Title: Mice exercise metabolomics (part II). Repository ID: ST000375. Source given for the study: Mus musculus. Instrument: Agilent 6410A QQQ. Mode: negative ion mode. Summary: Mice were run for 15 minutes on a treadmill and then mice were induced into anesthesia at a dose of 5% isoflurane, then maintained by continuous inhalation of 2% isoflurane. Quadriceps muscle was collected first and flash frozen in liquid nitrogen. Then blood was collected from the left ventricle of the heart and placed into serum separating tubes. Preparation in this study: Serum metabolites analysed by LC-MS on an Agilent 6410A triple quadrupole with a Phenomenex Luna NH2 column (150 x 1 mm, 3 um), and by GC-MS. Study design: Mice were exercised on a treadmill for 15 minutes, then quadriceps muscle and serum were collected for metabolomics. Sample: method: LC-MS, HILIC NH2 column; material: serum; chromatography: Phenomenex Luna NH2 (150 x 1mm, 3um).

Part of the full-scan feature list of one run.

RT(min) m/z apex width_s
11.05 233.924 1.3e3 9
11.05 152.939 1.0e3 47
11.06 326.027 7.2e2 40
11.08 176.984 1.6e3 58
11.08 132.870 7.6e2 32
11.10 194.906 1.4e3 6
11.13 162.840 2.0e3 76
11.13 94.926 1.8e3 77
11.15 208.073 1.0e3 6
11.16 116.968 1.4e3 103
11.16 334.153 8.2e2 12
11.18 199.805 2.2e3 134
11.18 339.032 9.2e2 10
11.20 193.057 1.3e3 21
11.20 292.892 7.6e2 13
11.21 263.054 1.2e3 14
11.21 331.103 7.6e2 33
11.25 235.181 9.2e2 27
11.28 487.280 7.0e2 26
11.30 256.236 1.2e3 27
11.30 330.979 7.2e2 13
11.31 330.079 8.0e2 18
11.33 271.162 7.9e2 14
11.33 241.216 7.7e2 25
11.38 180.997 8.3e2 30
11.38 280.984 7.3e2 24
11.41 263.056 1.1e3 22
11.41 334.149 1.0e3 43
11.45 339.037 1.2e3 26
11.45 235.184 7.5e2 23
11.46 230.987 1.0e3 31
11.48 208.073 8.6e2 28
11.48 227.205 7.8e2 16
11.50 92.929 2.1e3 91
11.50 705.993 9.1e2 21
11.51 193.055 1.3e3 27
11.51 199.171 8.6e2 18
11.51 214.913 6.7e2 13
11.53 271.158 9.2e2 46
11.53 280.983 6.8e2 13
11.55 287.912 1.1e3 28
11.55 327.018 9.4e2 17
11.56 234.924 1.6e3 59
11.56 330.973 7.0e2 16
11.60 174.955 1.0e3 51
11.60 417.072 9.7e2 36
11.60 164.837 7.9e2 42
11.61 330.079 9.0e2 7
11.63 115.077 1.6e3 60
11.65 276.051 1.1e3 36
11.65 201.806 7.3e2 14
11.66 503.270 7.9e2 8
11.66 135.972 6.9e2 75
11.70 327.014 9.5e2 4
11.70 330.918 9.2e2 10
11.70 347.089 7.1e2 21
11.71 227.200 7.4e2 8
11.73 121.029 7.5e2 24
11.75 176.983 1.1e3 42
11.75 168.837 9.6e2 56
11.75 314.908 7.2e2 35
11.76 235.180 7.6e2 8
11.76 284.269 7.2e2 48
11.78 195.034 1.0e3 100
11.78 341.035 7.3e2 14
11.80 174.957 9.9e2 8
11.80 253.016 6.8e2 10
11.83 208.071 1.0e3 41
11.83 470.259 7.7e2 9
11.83 292.892 6.7e2 30
11.85 136.935 1.2e3 72
11.85 211.933 8.5e2 57
11.86 194.907 2.1e3 64
11.88 234.922 1.6e3 14
11.90 136.892 1.5e3 92
11.90 235.184 8.1e2 7
11.91 130.994 8.2e2 33
11.93 170.833 1.4e3 67
11.93 214.915 9.3e2 45
11.93 230.985 7.7e2 7
11.95 288.069 9.8e2 72
11.95 196.904 7.3e2 56
11.95 501.257 7.0e2 15
11.95 173.959 6.9e2 25
11.96 235.180 6.9e2 7
11.98 176.048 1.3e3 14
11.98 263.054 1.2e3 29
11.98 121.031 8.3e2 12
11.98 130.991 7.3e2 7
12.00 316.065 1.0e3 37
12.00 389.122 8.6e2 14
12.00 257.925 7.6e2 12
12.00 209.067 7.0e2 21
12.01 193.055 1.3e3 44
12.01 250.981 1.3e3 54
12.03 136.938 1.1e3 9
12.03 168.836 1.1e3 26
12.05 172.832 1.3e3 63
12.05 470.252 9.3e2 36
12.05 212.930 9.2e2 35
